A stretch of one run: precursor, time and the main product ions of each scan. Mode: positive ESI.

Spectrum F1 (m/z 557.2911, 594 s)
123.041 : 999
137.058 : 295
177.088 : 225
179.067 : 192
179.104 : 197
181.084 : 629
195.096 : 346
197.080 : 368
223.095 : 279
235.132 : 303
237.110 : 419
251.123 : 210
255.120 : 370
264.268 : 193
293.134 : 197
295.155 : 280
311.148 : 237
555.283 : 224

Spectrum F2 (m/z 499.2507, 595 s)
123.041 : 999
137.058 : 319
165.053 : 241
179.069 : 219
181.082 : 559
193.084 : 222
195.099 : 394
197.081 : 273
209.077 : 449
223.093 : 310
235.129 : 224
237.109 : 412
251.124 : 264
255.119 : 256
295.149 : 354
309.166 : 281
480.475 : 289
497.261 : 268

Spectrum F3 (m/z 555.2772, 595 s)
123.042 : 787
137.058 : 384
179.068 : 289
181.084 : 999
195.099 : 444
197.078 : 364
209.076 : 289
235.131 : 274
237.109 : 669
251.126 : 417
255.121 : 312
262.253 : 807
263.255 : 273
295.152 : 402
309.129 : 309
311.146 : 364
552.630 : 265
553.296 : 261

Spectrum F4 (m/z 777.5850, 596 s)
123.041 : 241
137.056 : 139
181.082 : 104
193.085 : 87
195.098 : 110
209.078 : 86
211.095 : 74
223.093 : 88
253.104 : 67
255.118 : 221
325.161 : 85
329.157 : 130
341.158 : 82
385.182 : 77
459.222 : 78
715.588 : 85
716.579 : 77
777.584 : 999

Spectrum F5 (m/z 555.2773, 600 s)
123.041 : 999
137.058 : 394
181.083 : 804
193.082 : 369
195.099 : 593
197.077 : 400
209.078 : 535
223.094 : 323
237.109 : 820
251.124 : 377
253.104 : 286
255.120 : 327
264.270 : 314
267.120 : 287
293.132 : 271
295.152 : 425
311.147 : 498
538.518 : 283

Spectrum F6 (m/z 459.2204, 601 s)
121.062 : 178
123.042 : 999
137.057 : 478
138.065 : 173
165.053 : 225
179.066 : 272
181.082 : 589
183.063 : 626
193.083 : 165
195.098 : 161
197.079 : 405
209.077 : 208
211.091 : 155
223.094 : 169
237.108 : 289
255.121 : 530
269.134 : 394
329.152 : 205

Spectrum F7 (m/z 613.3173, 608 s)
123.041 : 999
137.056 : 447
181.084 : 640
183.062 : 396
195.099 : 477
197.078 : 476
209.079 : 495
223.092 : 255
237.109 : 692
251.124 : 254
253.102 : 286
255.119 : 429
267.120 : 252
295.151 : 407
309.165 : 298
311.145 : 303
313.161 : 255
329.156 : 433

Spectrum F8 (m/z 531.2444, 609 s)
121.063 : 214
123.041 : 999
137.057 : 558
165.053 : 194
179.068 : 243
181.083 : 466
195.099 : 269
197.077 : 358
209.078 : 227
237.110 : 276
255.119 : 471
267.117 : 176
269.135 : 213
271.113 : 181
295.149 : 201
529.268 : 279
529.427 : 221
529.464 : 232

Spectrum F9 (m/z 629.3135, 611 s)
123.041 : 739
137.056 : 524
179.067 : 254
181.083 : 598
183.061 : 260
193.082 : 323
195.096 : 371
197.077 : 661
235.128 : 280
237.109 : 549
255.120 : 507
295.152 : 439
311.148 : 400
329.156 : 999
341.159 : 284
381.190 : 257
627.327 : 277
627.535 : 489

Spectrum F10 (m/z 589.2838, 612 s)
123.042 : 999
137.056 : 343
179.068 : 209
181.082 : 525
183.062 : 271
195.100 : 527
197.078 : 601
209.077 : 240
211.093 : 318
237.108 : 174
255.120 : 400
269.135 : 176
271.118 : 194
311.148 : 187
313.161 : 221
329.157 : 422
587.286 : 189
587.465 : 299

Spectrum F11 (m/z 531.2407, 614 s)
123.042 : 999
137.057 : 611
179.068 : 249
181.083 : 344
183.062 : 248
195.097 : 208
197.078 : 672
209.078 : 319
211.094 : 286
237.108 : 262
251.127 : 242
253.105 : 238
255.122 : 582
311.144 : 252
329.155 : 278
529.380 : 203
529.419 : 256
529.457 : 262

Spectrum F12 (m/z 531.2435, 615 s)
123.041 : 999
137.058 : 597
181.084 : 407
183.061 : 359
193.084 : 259
195.099 : 334
197.079 : 711
209.077 : 443
211.094 : 441
237.110 : 334
253.103 : 242
253.139 : 211
255.119 : 836
267.121 : 329
329.159 : 281
529.266 : 237
529.342 : 220
529.451 : 220

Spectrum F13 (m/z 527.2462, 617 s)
121.063 : 309
123.041 : 999
137.057 : 420
163.073 : 220
179.068 : 201
181.084 : 566
193.082 : 235
195.099 : 354
197.077 : 366
209.078 : 464
223.094 : 370
237.109 : 431
251.125 : 307
267.122 : 278
281.134 : 206
295.153 : 241
525.257 : 280
525.298 : 221

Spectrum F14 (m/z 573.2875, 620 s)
123.041 : 688
137.057 : 520
181.083 : 666
183.063 : 222
195.098 : 440
197.078 : 472
223.094 : 227
237.109 : 461
251.122 : 223
255.119 : 376
284.297 : 397
295.152 : 232
311.147 : 270
329.157 : 567
552.533 : 499
571.437 : 308
571.503 : 999
573.293 : 226

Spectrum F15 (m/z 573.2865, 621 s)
123.042 : 807
137.057 : 390
181.084 : 487
195.099 : 356
197.079 : 451
209.079 : 215
235.130 : 217
237.110 : 625
253.140 : 293
255.119 : 430
284.294 : 411
295.150 : 205
311.143 : 218
329.157 : 338
552.537 : 397
553.539 : 225
571.429 : 253
571.505 : 999

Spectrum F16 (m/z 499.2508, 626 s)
121.064 : 331
123.042 : 917
137.057 : 653
163.072 : 334
177.089 : 333
179.068 : 469
181.083 : 999
195.099 : 517
197.077 : 438
209.080 : 414
223.094 : 345
235.130 : 528
237.109 : 977
251.125 : 478
255.120 : 690
295.154 : 465
309.165 : 362
311.146 : 324

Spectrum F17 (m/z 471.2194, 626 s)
121.062 : 275
123.042 : 999
137.058 : 430
165.052 : 226
181.082 : 585
193.083 : 366
195.098 : 271
197.076 : 350
209.079 : 709
223.094 : 318
225.075 : 179
237.111 : 406
255.119 : 473
267.120 : 410
281.142 : 206
295.153 : 179
325.161 : 188
469.262 : 183

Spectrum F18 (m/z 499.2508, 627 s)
121.062 : 266
123.042 : 999
137.057 : 290
179.067 : 329
179.104 : 282
181.084 : 690
193.084 : 254
195.099 : 484
197.079 : 343
223.093 : 390
235.131 : 329
237.109 : 616
251.124 : 298
255.119 : 596
267.117 : 262
295.153 : 334
309.168 : 350
497.267 : 230

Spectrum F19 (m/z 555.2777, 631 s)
123.041 : 848
137.057 : 362
179.106 : 320
181.082 : 675
193.081 : 364
195.099 : 295
197.079 : 394
209.077 : 391
235.131 : 302
237.109 : 595
255.120 : 308
266.284 : 328
284.293 : 529
295.151 : 388
538.520 : 999
539.520 : 426
553.292 : 304
555.276 : 315

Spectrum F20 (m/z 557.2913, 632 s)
123.041 : 999
137.057 : 478
179.066 : 359
181.083 : 973
193.083 : 405
195.098 : 698
197.079 : 569
209.078 : 366
237.110 : 798
251.124 : 397
255.120 : 560
283.115 : 373
284.295 : 607
295.150 : 648
311.148 : 529
538.520 : 917
539.521 : 374
557.298 : 438

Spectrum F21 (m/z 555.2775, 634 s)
123.041 : 999
137.057 : 432
179.066 : 256
181.082 : 711
183.063 : 212
193.082 : 316
195.099 : 330
197.077 : 414
209.079 : 231
235.130 : 226
237.109 : 356
251.129 : 336
253.105 : 255
255.121 : 234
295.150 : 405
311.145 : 286
552.636 : 249
553.294 : 233

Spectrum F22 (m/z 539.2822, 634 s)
123.041 : 999
137.057 : 362
181.083 : 608
193.083 : 369
195.097 : 354
197.078 : 335
209.077 : 474
221.114 : 310
223.094 : 536
235.131 : 462
237.109 : 554
251.127 : 444
264.267 : 620
295.152 : 620
296.294 : 376
520.509 : 460
537.278 : 368
539.278 : 383

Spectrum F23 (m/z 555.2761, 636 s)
123.041 : 999
137.057 : 458
179.068 : 362
181.082 : 533
183.064 : 251
195.098 : 452
197.078 : 437
209.077 : 363
235.130 : 283
237.107 : 739
251.125 : 375
253.103 : 256
255.120 : 388
269.135 : 243
295.151 : 336
311.144 : 300
553.297 : 317
555.276 : 289

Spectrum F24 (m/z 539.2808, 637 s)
123.042 : 884
179.068 : 323
181.083 : 675
195.099 : 466
209.077 : 371
221.114 : 379
223.094 : 342
237.110 : 579
242.247 : 621
251.123 : 322
255.122 : 328
264.269 : 610
278.285 : 456
295.153 : 493
296.295 : 779
520.509 : 999
521.514 : 350
539.281 : 399

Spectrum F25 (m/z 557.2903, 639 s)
123.042 : 999
137.056 : 439
179.066 : 391
181.083 : 665
193.082 : 283
195.098 : 637
197.078 : 563
209.077 : 456
223.095 : 418
237.109 : 609
251.124 : 354
253.102 : 264
253.142 : 247
255.117 : 404
295.150 : 626
311.148 : 265
329.158 : 253
557.292 : 380

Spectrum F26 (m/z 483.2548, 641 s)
123.041 : 755
137.057 : 374
179.067 : 434
181.083 : 613
193.082 : 339
195.099 : 302
197.077 : 323
209.078 : 571
221.114 : 311
223.094 : 338
235.130 : 423
237.109 : 999
251.127 : 349
255.120 : 275
295.150 : 627
351.178 : 300
481.247 : 390
483.255 : 408

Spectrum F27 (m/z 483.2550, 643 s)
123.041 : 999
137.057 : 444
177.088 : 245
179.068 : 440
181.083 : 540
193.084 : 328
195.099 : 584
209.077 : 548
221.115 : 254
223.094 : 363
235.131 : 263
237.110 : 828
253.140 : 250
255.119 : 315
295.152 : 517
351.175 : 333
481.243 : 382
483.257 : 437

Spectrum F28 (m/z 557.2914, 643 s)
123.042 : 999
137.058 : 389
179.067 : 369
181.083 : 928
193.083 : 267
195.098 : 650
197.077 : 580
209.077 : 352
223.092 : 414
235.130 : 311
237.108 : 635
251.126 : 298
255.120 : 349
267.120 : 285
295.150 : 357
311.145 : 399
555.308 : 320
557.292 : 266

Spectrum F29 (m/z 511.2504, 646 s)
121.061 : 262
123.041 : 999
137.057 : 354
163.071 : 311
179.067 : 295
181.085 : 600
195.097 : 475
197.076 : 348
209.078 : 506
223.094 : 382
237.110 : 509
251.089 : 300
251.124 : 289
253.103 : 251
267.118 : 330
509.240 : 253
509.276 : 265
511.252 : 369

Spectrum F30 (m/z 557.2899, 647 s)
123.041 : 999
137.056 : 388
179.103 : 261
181.083 : 634
193.081 : 310
195.098 : 528
197.079 : 358
209.077 : 367
223.092 : 350
235.131 : 292
237.109 : 468
251.125 : 289
255.118 : 353
267.121 : 298
295.150 : 353
311.145 : 299
555.275 : 260
557.297 : 272

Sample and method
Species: Ceratotherium simum simum
Instrument: maXis
Preparation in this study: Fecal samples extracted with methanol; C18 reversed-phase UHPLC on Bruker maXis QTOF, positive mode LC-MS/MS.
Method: C18 UHPLC, Bruker maXis QTOF, positive mode
Material: feces
Extract: methanol
Title: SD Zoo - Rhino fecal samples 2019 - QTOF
